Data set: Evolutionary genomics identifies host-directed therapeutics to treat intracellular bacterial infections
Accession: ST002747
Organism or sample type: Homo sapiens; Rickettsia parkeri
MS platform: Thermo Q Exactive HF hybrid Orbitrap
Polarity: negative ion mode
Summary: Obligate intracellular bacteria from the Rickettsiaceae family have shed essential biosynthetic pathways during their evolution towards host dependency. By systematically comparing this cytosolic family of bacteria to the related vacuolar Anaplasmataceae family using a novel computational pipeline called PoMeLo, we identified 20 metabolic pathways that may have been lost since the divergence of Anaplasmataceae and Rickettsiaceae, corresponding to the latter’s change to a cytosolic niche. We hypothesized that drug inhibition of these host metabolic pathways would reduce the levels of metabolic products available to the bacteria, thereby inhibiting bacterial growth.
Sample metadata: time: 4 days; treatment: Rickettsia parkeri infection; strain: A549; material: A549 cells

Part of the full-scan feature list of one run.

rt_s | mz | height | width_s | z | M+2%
68 | 553.270 | 1.3e6 | 4 | - | -
68 | 584.326 | 6.9e5 | 5 | - | -
68 | 650.337 | 6.3e5 | 5 | - | -
68 | 482.300 | 5.8e5 | 3 | - | -
68 | 993.555 | 1.6e6 | 3 | 1 | -
68 | 634.340 | 7.3e5 | 4 | - | -
68 | 566.315 | 7.1e5 | 3 | - | -
69 | 450.263 | 1.4e6 | 7 | - | -
69 | 428.211 | 7.7e5 | 3 | - | -
69 | 1573.965 | 7.5e5 | 3 | 1 | -
69 | 817.558 | 8.8e5 | 4 | - | -
70 | 301.789 | 1.7e6 | 5 | - | -
70 | 597.305 | 1.5e6 | 3 | 1 | -
71 | 483.355 | 3.1e5 | 2 | - | -
72 | 635.320 | 2.0e5 | 3 | - | -
73 | 602.347 | 3.4e5 | 3 | 1 | -
73 | 588.331 | 2.5e5 | 2 | 1 | -
73 | 553.335 | 3.3e5 | 4 | - | -
73 | 380.166 | 2.4e5 | 5 | - | -
74 | 623.320 | 4.9e5 | 3 | - | -
74 | 299.259 | 4.8e5 | 6 | 1 | -
74 | 622.373 | 3.7e5 | 3 | 1 | -
74 | 568.266 | 3.1e5 | 3 | - | -
74 | 564.332 | 3.0e5 | 4 | - | -
74 | 509.288 | 1.1e6 | 4 | 1 | 9
74 | 582.282 | 5.6e5 | 3 | 1 | -
74 | 578.347 | 3.7e5 | 3 | 1 | -
75 | 337.205 | 5.0e5 | 4 | 1 | -
75 | 332.280 | 2.5e5 | 4 | - | -
75 | 388.253 | 9.7e5 | 4 | 1 | -
76 | 221.154 | 1.4e6 | 4 | 1 | -
76 | 476.278 | 1.0e6 | 3 | 1 | -
76 | 479.261 | 5.5e5 | 3 | 1 | -
77 | 343.170 | 3.0e5 | 4 | 1 | -
77 | 580.326 | 1.2e6 | 3 | 1 | 7
77 | 566.310 | 9.5e5 | 3 | 1 | 6
77 | 323.259 | 5.2e5 | 4 | 1 | -
78 | 550.315 | 2.3e5 | 4 | 1 | -
78 | 563.310 | 1.9e5 | 3 | - | -
79 | 488.278 | 2.6e5 | 3 | 1 | -
80 | 666.061 | 1.0e6 | 5 | 1 | -
80 | 250.145 | 6.4e5 | 4 | 1 | -
81 | 225.186 | 9.7e5 | 4 | 1 | -
81 | 526.294 | 2.7e5 | 3 | 1 | -
81 | 634.277 | 3.5e5 | 3 | 1 | -
81 | 578.347 | 3.0e5 | 5 | 1 | -
82 | 299.259 | 5.0e5 | 4 | 1 | -
82 | 564.331 | 2.8e5 | 5 | 1 | -
82 | 372.258 | 2.6e5 | 4 | 1 | -
83 | 630.342 | 7.6e5 | 3 | 1 | -
83 | 616.326 | 5.7e5 | 3 | 1 | -
84 | 285.243 | 3.3e5 | 13 | - | -
85 | 273.189 | 6.2e5 | 3 | 1 | -
85 | 596.261 | 8.4e5 | 3 | 1 | -
85 | 1079.536 | 3.1e5 | 2 | 1 | -
85 | 678.264 | 2.3e5 | 3 | 1 | -
85 | 385.253 | 1.9e5 | 4 | - | -
85 | 610.277 | 1.5e6 | 3 | 1 | 8
85 | 381.232 | 4.9e5 | 3 | 1 | -
85 | 613.252 | 3.2e5 | 3 | 1 | -
85 | 692.280 | 2.9e5 | 3 | 1 | -
85 | 1057.554 | 2.7e5 | 3 | 1 | -
85 | 417.210 | 2.6e5 | 7 | - | -
85 | 586.232 | 2.5e5 | 2 | - | -
85 | 301.794 | 2.5e5 | 2 | - | -
86 | 606.342 | 4.1e5 | 4 | 1 | -
86 | 592.326 | 2.6e5 | 4 | 1 | -
88 | 504.273 | 1.8e6 | 3 | 1 | 5
88 | 480.310 | 4.8e5 | 3 | 1 | -
89 | 537.331 | 6.6e5 | 3 | 1 | -
89 | 502.294 | 6.6e5 | 5 | 1 | -
89 | 622.334 | 3.6e5 | 2 | 1 | -
89 | 636.350 | 3.5e5 | 2 | 1 | -
89 | 649.336 | 4.3e5 | 3 | 1 | -
91 | 516.273 | 6.5e5 | 3 | 1 | -
91 | 475.289 | 2.9e5 | 4 | - | -
91 | 452.279 | 2.8e5 | 3 | 1 | -
92 | 321.210 | 5.5e5 | 4 | 1 | -
92 | 526.294 | 8.3e5 | 3 | 1 | -
93 | 554.289 | 6.3e5 | 3 | 1 | -
95 | 362.291 | 2.4e5 | 4 | - | -
96 | 376.307 | 4.5e5 | 5 | 1 | -
96 | 590.347 | 3.2e5 | 3 | 1 | -
96 | 604.363 | 2.7e5 | 3 | 1 | -
97 | 557.321 | 3.7e5 | 4 | 1 | -
97 | 251.201 | 1.2e6 | 4 | 1 | -
97 | 636.350 | 6.8e5 | 3 | 1 | -
97 | 622.334 | 5.8e5 | 3 | 1 | -
97 | 504.274 | 5.4e5 | 3 | 1 | -
97 | 530.302 | 2.4e5 | 3 | - | -
97 | 298.247 | 2.0e5 | 5 | - | -
98 | 480.310 | 1.4e6 | 3 | 1 | -
98 | 537.331 | 1.3e6 | 3 | 1 | 9
98 | 587.406 | 3.0e5 | 2 | - | -
99 | 506.325 | 1.0e6 | 3 | 1 | -
99 | 327.254 | 3.4e5 | 4 | - | -
99 | 242.176 | 2.0e5 | 6 | - | -
99 | 329.270 | 7.7e5 | 5 | - | -
99 | 301.791 | 6.1e5 | 3 | - | -
99 | 584.298 | 2.3e5 | 3 | - | -
99 | 323.259 | 2.1e5 | 5 | - | -
100 | 563.347 | 1.0e6 | 3 | 1 | -
100 | 662.366 | 4.9e5 | 4 | 1 | -
100 | 648.350 | 4.2e5 | 3 | - | -
100 | 534.282 | 4.7e5 | 3 | - | -
100 | 681.324 | 3.9e5 | 4 | 1 | -
100 | 485.338 | 3.3e5 | 3 | - | -
100 | 330.273 | 2.3e5 | 4 | - | -
101 | 664.420 | 4.2e5 | 3 | 1 | -
101 | 382.182 | 3.0e5 | 9 | - | -
102 | 546.282 | 4.9e5 | 5 | 1 | -
102 | 426.172 | 2.5e5 | 6 | - | -
102 | 530.289 | 1.7e6 | 5 | 1 | -
102 | 489.278 | 1.5e6 | 4 | 1 | 8
102 | 560.298 | 4.9e5 | 3 | 1 | -
102 | 239.201 | 4.5e5 | 4 | - | -
102 | 301.788 | 2.2e5 | 3 | - | -
103 | 568.326 | 1.1e6 | 3 | 1 | -
103 | 582.342 | 1.2e6 | 3 | 1 | 7
104 | 528.310 | 5.0e5 | 3 | 1 | -
106 | 480.273 | 3.4e5 | 3 | 1 | -
107 | 570.391 | 6.0e5 | 3 | 1 | 63
107 | 669.410 | 3.2e5 | 3 | 1 | -
107 | 513.369 | 5.4e5 | 3 | 1 | -
107 | 339.290 | 3.9e5 | 5 | - | -
107 | 655.394 | 3.8e5 | 3 | 1 | -
107 | 586.400 | 3.4e5 | 4 | - | -
107 | 623.417 | 1.9e5 | 4 | - | -
108 | 567.350 | 7.6e5 | 5 | 1 | -
108 | 506.325 | 3.4e5 | 5 | - | -
108 | 563.346 | 2.9e5 | 5 | 1 | -
108 | 648.351 | 1.9e5 | 5 | - | -
108 | 662.366 | 1.9e5 | 6 | 1 | -
109 | 618.342 | 3.6e5 | 4 | 1 | -
110 | 632.357 | 4.6e5 | 3 | 1 | -
110 | 301.787 | 2.7e5 | 4 | - | -
110 | 484.332 | 2.7e5 | 3 | - | -
110 | 580.306 | 4.7e5 | 3 | 1 | -
111 | 309.205 | 6.0e5 | 3 | - | -
111 | 560.297 | 4.1e5 | 5 | - | -
111 | 391.208 | 2.9e5 | 3 | - | -
111 | 455.410 | 2.9e5 | 2 | - | -
111 | 352.213 | 2.3e5 | 5 | - | -
111 | 413.327 | 2.0e5 | 5 | - | -
111 | 385.191 | 2.6e5 | 3 | - | -
111 | 298.130 | 2.3e5 | 8 | - | -
112 | 464.314 | 5.7e5 | 3 | - | -
112 | 358.151 | 3.9e5 | 3 | - | -
112 | 485.282 | 3.1e5 | 5 | - | -
112 | 559.477 | 3.1e5 | 3 | - | -
112 | 606.378 | 2.9e5 | 4 | - | -
112 | 606.340 | 2.4e5 | 3 | - | -
112 | 236.105 | 2.4e5 | 11 | - | -
112 | 592.363 | 2.3e5 | 3 | - | -
112 | 505.375 | 2.2e5 | 4 | - | -
112 | 221.154 | 2.1e5 | 8 | - | -
112 | 521.336 | 4.1e5 | 3 | - | -
112 | 463.328 | 3.6e5 | 4 | - | -
112 | 697.357 | 3.5e5 | 4 | - | -
112 | 620.355 | 3.2e5 | 3 | - | -
112 | 344.135 | 2.3e5 | 4 | - | -
112 | 449.313 | 2.1e5 | 4 | - | -
112 | 294.179 | 4.1e5 | 9 | - | -
112 | 598.277 | 3.5e5 | 3 | - | -
113 | 612.292 | 6.0e5 | 2 | 1 | -
113 | 722.124 | 3.8e5 | 5 | 1 | -
113 | 591.342 | 2.8e5 | 4 | - | -
113 | 511.304 | 2.6e5 | 2 | - | -
113 | 309.173 | 2.2e5 | 9 | - | -
114 | 534.320 | 2.6e5 | 3 | - | -
114 | 301.790 | 4.1e5 | 4 | - | -
114 | 325.275 | 8.5e5 | 6 | - | -
114 | 301.795 | 4.1e5 | 4 | - | -
115 | 416.284 | 5.1e5 | 4 | 1 | -
115 | 355.285 | 5.0e5 | 8 | 1 | -
115 | 610.249 | 2.8e5 | 2 | - | -
115 | 466.330 | 8.9e5 | 3 | 1 | -
115 | 523.352 | 8.0e5 | 3 | 1 | -
115 | 873.576 | 7.1e5 | 3 | 1 | -
115 | 917.638 | 5.9e5 | 2 | 1 | -
115 | 521.261 | 5.3e5 | 3 | - | -
115 | 895.557 | 4.5e5 | 3 | - | -
115 | 622.371 | 3.5e5 | 4 | - | -
115 | 543.342 | 2.3e5 | 3 | - | -
116 | 518.287 | 1.9e6 | 4 | 1 | -
116 | 504.271 | 9.8e5 | 4 | 1 | -
116 | 600.290 | 3.8e5 | 4 | - | -
116 | 586.274 | 3.1e5 | 4 | - | -
116 | 781.995 | 3.0e5 | 3 | - | -
116 | 594.273 | 2.6e5 | 2 | - | -
116 | 784.994 | 8.8e5 | 3 | 1 | -
116 | 510.320 | 2.3e5 | 4 | - | -
116 | 494.242 | 2.1e5 | 5 | - | -
116 | 403.306 | 2.0e5 | 15 | - | -
117 | 801.985 | 1.5e6 | 4 | 1 | 12
117 | 799.011 | 8.4e5 | 4 | 1 | -
117 | 592.363 | 3.2e5 | 4 | - | -
118 | 574.276 | 3.3e5 | 4 | - | -
118 | 588.292 | 6.7e5 | 4 | 1 | -
118 | 522.321 | 4.7e5 | 3 | - | -
118 | 504.310 | 3.4e5 | 3 | - | -
118 | 395.220 | 2.4e5 | 3 | - | -
118 | 409.236 | 5.2e5 | 3 | - | -
118 | 659.508 | 2.6e5 | 2 | - | -
118 | 512.284 | 2.3e5 | 3 | - | -
118 | 267.233 | 2.1e5 | 7 | - | -
119 | 283.243 | 9.5e5 | 3 | 1 | -
119 | 556.305 | 1.4e6 | 3 | 1 | -
119 | 520.304 | 3.5e5 | 7 | 1 | -
121 | 606.379 | 2.2e5 | 3 | - | -
121 | 564.367 | 5.4e5 | 5 | - | -
121 | 550.352 | 4.2e5 | 5 | 1 | -
123 | 536.336 | 6.1e5 | 3 | 1 | -
123 | 489.278 | 2.2e5 | 3 | 1 | -
124 | 354.301 | 3.1e5 | 3 | 1 | -
124 | 335.220 | 2.3e5 | 4 | - | -
124 | 466.294 | 3.1e5 | 3 | 1 | -
125 | 387.275 | 1.0e6 | 4 | 1 | -
125 | 373.259 | 3.3e5 | 4 | 1 | -
125 | 363.231 | 2.7e5 | 3 | - | -
125 | 530.287 | 2.6e5 | 7 | - | -
126 | 566.383 | 1.4e6 | 4 | 1 | 8
127 | 552.368 | 1.1e6 | 4 | 1 | 8
127 | 634.373 | 3.2e5 | 5 | 1 | -
127 | 433.333 | 2.5e5 | 2 | 1 | -
128 | 544.303 | 5.4e5 | 6 | - | -
129 | 464.315 | 5.4e5 | 5 | 1 | -
129 | 461.291 | 4.7e5 | 3 | - | -
129 | 437.246 | 2.5e5 | 3 | - | -
129 | 447.275 | 2.4e5 | 3 | - | -
130 | 529.281 | 2.7e5 | 4 | - | -
130 | 543.297 | 4.6e5 | 4 | - | -
130 | 363.231 | 2.2e5 | 3 | 1 | -
131 | 387.275 | 8.4e5 | 4 | 1 | -
131 | 373.259 | 4.2e5 | 4 | 1 | 25
131 | 534.321 | 5.8e5 | 5 | - | -
132 | 453.224 | 2.3e5 | 3 | - | -
132 | 635.509 | 3.9e5 | 3 | 1 | 25
133 | 385.236 | 9.2e5 | 3 | 1 | -
133 | 371.220 | 4.8e5 | 3 | 1 | -
133 | 467.239 | 3.3e5 | 3 | - | -
133 | 399.221 | 2.7e5 | 2 | - | -
133 | 301.792 | 3.2e5 | 2 | - | -
133 | 388.211 | 2.3e5 | 3 | - | -
133 | 259.243 | 2.0e5 | 3 | - | -
134 | 450.299 | 6.2e5 | 4 | 1 | -
134 | 532.305 | 4.5e5 | 9 | 1 | -
134 | 592.363 | 2.1e5 | 4 | 1 | -
136 | 423.275 | 8.4e5 | 4 | 1 | -
136 | 437.291 | 1.7e6 | 4 | 1 | -
136 | 420.276 | 2.3e5 | 3 | 1 | -
136 | 413.246 | 6.7e5 | 3 | 1 | 34
136 | 523.324 | 4.4e5 | 3 | 1 | -
137 | 556.305 | 2.7e5 | 3 | 1 | -
137 | 582.378 | 2.2e5 | 3 | 1 | -
138 | 568.363 | 2.2e5 | 3 | 1 | -
138 | 530.326 | 7.2e5 | 3 | 1 | -
138 | 349.242 | 3.3e5 | 3 | 1 | -
138 | 616.363 | 2.6e5 | 3 | - | -
141 | 494.362 | 2.7e5 | 3 | 1 | -
142 | 291.233 | 1.8e6 | 3 | 1 | -
142 | 480.346 | 2.2e5 | 3 | 1 | -
143 | 450.299 | 7.1e5 | 3 | 1 | -
146 | 562.352 | 2.7e5 | 3 | - | -
149 | 565.363 | 9.6e5 | 3 | - | -
149 | 434.258 | 2.8e5 | 3 | - | -
149 | 558.333 | 2.2e5 | 3 | - | -
150 | 650.366 | 5.9e5 | 3 | 1 | -
150 | 664.382 | 4.9e5 | 3 | 1 | -
150 | 508.340 | 8.0e5 | 3 | 1 | -
150 | 566.366 | 3.6e5 | 2 | - | -
150 | 585.352 | 3.3e5 | 3 | - | -
151 | 361.236 | 3.5e5 | 3 | 1 | -
151 | 411.252 | 2.4e5 | 3 | - | -
151 | 301.794 | 2.9e5 | 3 | - | -
152 | 506.325 | 2.4e5 | 4 | - | -
153 | 267.233 | 1.7e6 | 5 | 1 | -
153 | 538.268 | 2.6e5 | 4 | - | -
153 | 983.609 | 2.0e5 | 3 | - | -
153 | 638.299 | 1.9e5 | 2 | - | -
153 | 562.313 | 1.8e6 | 4 | 1 | -
153 | 463.289 | 1.4e6 | 3 | 1 | -
153 | 548.297 | 9.3e5 | 3 | 1 | -
153 | 961.628 | 3.7e5 | 2 | 1 | -
153 | 984.614 | 2.1e5 | 2 | - | -
154 | 644.317 | 4.9e5 | 3 | 1 | -
154 | 565.287 | 4.1e5 | 4 | 1 | -
154 | 630.301 | 2.9e5 | 4 | 1 | -
154 | 399.275 | 2.6e5 | 4 | - | -
154 | 389.246 | 2.7e5 | 2 | - | -
154 | 301.789 | 2.4e5 | 2 | - | -
154 | 558.320 | 1.6e6 | 3 | 1 | 9
155 | 413.291 | 5.4e5 | 4 | 1 | -
155 | 433.333 | 2.4e5 | 4 | - | -
156 | 384.312 | 2.4e5 | 3 | 1 | -
157 | 423.278 | 5.1e5 | 4 | 1 | -
157 | 418.300 | 2.7e5 | 3 | - | -
158 | 600.368 | 2.4e5 | 3 | 1 | -
159 | 327.290 | 3.6e5 | 4 | 1 | -
159 | 608.394 | 3.7e5 | 4 | 1 | -
159 | 594.378 | 3.2e5 | 4 | - | -
161 | 463.307 | 2.5e5 | 3 | 1 | -
162 | 439.307 | 8.1e5 | 4 | 1 | -
162 | 317.248 | 5.2e5 | 3 | 1 | -
162 | 425.291 | 4.1e5 | 3 | 1 | -
162 | 415.262 | 2.4e5 | 3 | 1 | 37
162 | 545.353 | 6.1e5 | 4 | 1 | -
162 | 307.255 | 2.1e5 | 4 | - | -
163 | 506.325 | 5.0e5 | 4 | 1 | -
163 | 527.343 | 2.7e5 | 4 | - | -
163 | 387.252 | 1.9e5 | 4 | - | -
167 | 600.368 | 5.2e5 | 3 | 1 | -
168 | 365.246 | 8.8e5 | 3 | - | -
168 | 492.346 | 3.0e5 | 2 | 1 | -
168 | 552.368 | 1.8e6 | 3 | 1 | 11
168 | 375.275 | 1.1e6 | 4 | 1 | -
168 | 372.275 | 2.4e5 | 3 | - | -
168 | 648.387 | 1.9e5 | 3 | - | -
169 | 585.510 | 5.9e5 | 2 | - | -
169 | 549.368 | 3.8e5 | 2 | - | -
169 | 481.332 | 2.4e5 | 2 | - | -
169 | 381.337 | 7.4e5 | 3 | 1 | -
169 | 331.267 | 5.7e5 | 2 | - | -
169 | 413.222 | 4.0e5 | 3 | - | -
169 | 395.265 | 3.9e5 | 2 | - | -
169 | 397.244 | 2.2e5 | 2 | - | -
169 | 269.249 | 2.1e5 | 23 | - | -
169 | 508.349 | 2.0e5 | 4 | - | -
169 | 444.315 | 7.4e5 | 3 | - | -
169 | 405.223 | 5.9e5 | 3 | - | -
169 | 501.242 | 4.2e5 | 2 | - | -
170 | 511.473 | 1.6e6 | 2 | - | -
170 | 695.312 | 1.3e6 | 2 | 1 | -
170 | 681.297 | 9.8e5 | 2 | 1 | -
170 | 587.508 | 9.2e5 | 3 | 1 | -
170 | 698.287 | 8.9e5 | 2 | - | -
170 | 419.239 | 8.3e5 | 4 | - | -
170 | 578.347 | 6.6e5 | 5 | 1 | -
170 | 615.458 | 4.8e5 | 2 | - | -
170 | 351.221 | 4.3e5 | 2 | - | -
170 | 323.220 | 7.6e5 | 3 | - | -
170 | 561.489 | 4.4e5 | 2 | - | -
170 | 344.135 | 3.3e5 | 5 | - | -
171 | 469.254 | 9.5e5 | 3 | - | -
171 | 490.300 | 6.3e5 | 4 | - | -
171 | 417.322 | 5.5e5 | 4 | - | -
171 | 297.153 | 4.6e5 | 2 | - | -
171 | 455.239 | 4.3e5 | 2 | - | -
171 | 473.283 | 3.1e5 | 2 | - | -
171 | 637.524 | 1.7e6 | 3 | 1 | 14
171 | 373.236 | 1.4e6 | 3 | 1 | -
171 | 390.226 | 7.2e5 | 3 | - | -
171 | 401.236 | 7.0e5 | 3 | - | -
171 | 363.207 | 3.4e5 | 2 | - | -
172 | 685.542 | 1.9e6 | 2 | 1 | -
172 | 611.505 | 1.8e6 | 2 | 1 | -
172 | 301.789 | 1.6e6 | 2 | - | -
172 | 422.291 | 1.5e6 | 3 | - | -
172 | 635.527 | 7.3e5 | 3 | - | -
172 | 236.105 | 4.5e5 | 5 | - | -
172 | 419.320 | 2.8e5 | 6 | - | -
172 | 339.233 | 1.8e6 | 3 | 1 | -
172 | 442.281 | 6.2e5 | 3 | - | -
172 | 221.154 | 3.5e5 | 7 | - | -
172 | 549.293 | 7.0e5 | 3 | - | -
173 | 554.383 | 1.6e6 | 3 | 1 | -
173 | 532.302 | 8.6e5 | 3 | 1 | -
173 | 929.639 | 3.6e5 | 2 | - | -
173 | 494.362 | 3.5e5 | 2 | - | -
173 | 546.318 | 1.7e6 | 4 | 1 | -
173 | 628.322 | 5.0e5 | 3 | - | -
173 | 463.289 | 4.5e5 | 4 | - | -
173 | 522.273 | 4.0e5 | 2 | - | -
173 | 337.275 | 3.7e5 | 3 | - | -
173 | 614.305 | 3.6e5 | 2 | - | -
173 | 951.620 | 3.5e5 | 2 | - | -
173 | 561.303 | 3.0e5 | 2 | - | -
173 | 355.264 | 1.9e5 | 2 | - | -
174 | 293.249 | 1.0e6 | 4 | 1 | -
174 | 718.419 | 5.3e5 | 2 | - | -
174 | 691.399 | 2.1e5 | 2 | - | -
174 | 655.423 | 3.9e5 | 2 | - | -
175 | 427.321 | 1.4e6 | 3 | 1 | -
175 | 612.368 | 2.5e5 | 3 | 1 | -
176 | 470.331 | 2.3e5 | 3 | - | -
177 | 484.306 | 6.1e5 | 3 | 1 | -
177 | 548.335 | 3.2e5 | 4 | 1 | -
178 | 398.291 | 1.1e6 | 3 | 1 | -
179 | 637.542 | 7.7e5 | 3 | 1 | 15
179 | 344.135 | 2.3e5 | 2 | - | -
180 | 367.244 | 1.4e6 | 12 | 1 | 41
180 | 513.242 | 3.1e5 | 5 | - | -
180 | 633.343 | 2.9e5 | 6 | - | -
180 | 394.263 | 1.9e6 | 10 | 1 | -
180 | 349.236 | 1.3e6 | 4 | 1 | -
180 | 301.794 | 5.8e5 | 5 | - | -
181 | 377.236 | 9.0e5 | 4 | - | -
181 | 327.254 | 8.0e5 | 3 | - | -
181 | 431.239 | 7.8e5 | 5 | - | -
181 | 490.330 | 6.4e5 | 3 | - | -
